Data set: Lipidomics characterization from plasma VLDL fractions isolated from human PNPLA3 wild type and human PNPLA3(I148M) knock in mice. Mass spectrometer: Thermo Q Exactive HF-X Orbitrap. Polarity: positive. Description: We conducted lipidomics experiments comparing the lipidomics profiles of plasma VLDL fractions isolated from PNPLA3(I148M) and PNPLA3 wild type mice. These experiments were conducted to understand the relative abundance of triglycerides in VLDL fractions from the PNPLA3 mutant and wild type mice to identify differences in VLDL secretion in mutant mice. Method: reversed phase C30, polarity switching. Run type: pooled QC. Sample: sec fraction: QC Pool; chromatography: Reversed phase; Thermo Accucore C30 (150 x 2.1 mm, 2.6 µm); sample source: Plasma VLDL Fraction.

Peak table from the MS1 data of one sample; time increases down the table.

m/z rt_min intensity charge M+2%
804.592 15.27 2.0e5 - -
759.672 15.30 4.5e5 - -
892.243 15.30 8.9e5 1 75
1357.369 15.30 3.8e5 - -
773.653 15.30 2.9e5 - -
332.149 15.34 3.7e5 - -
554.175 15.34 2.6e5 - -
1354.369 15.37 3.6e5 1 -
1358.367 15.37 2.6e5 - -
743.677 15.38 2.3e5 - -
802.632 15.38 1.8e5 - -
403.232 15.39 3.1e5 - -
681.483 15.40 3.2e5 - -
666.603 15.40 2.4e5 - -
769.595 15.43 6.0e5 - -
567.475 15.43 4.0e5 - -
791.657 15.43 2.1e5 - -
628.194 15.44 1.9e5 - -
765.642 15.45 3.5e5 - -
770.598 15.46 3.2e5 - -
778.722 15.47 2.3e5 - -
1073.327 15.48 4.3e5 1 -
795.610 15.48 3.0e5 - -
1070.327 15.49 6.2e5 1 -
764.640 15.49 6.6e5 - -
790.654 15.51 4.1e5 - -
391.284 15.51 3.8e5 - -
539.446 15.51 2.8e5 - -
1072.326 15.52 6.3e5 - -
806.604 15.52 4.5e5 - -
230.123 15.52 3.6e5 - -
591.566 15.52 2.3e5 - -
723.509 15.52 2.1e5 - -
512.301 15.52 2.0e5 - -
713.654 15.53 3.7e5 - -
637.623 15.53 2.6e5 - -
1001.904 15.53 2.4e5 - -
709.514 15.53 2.4e5 - -
1397.397 15.53 5.9e5 - -
1079.943 15.53 3.0e5 - -
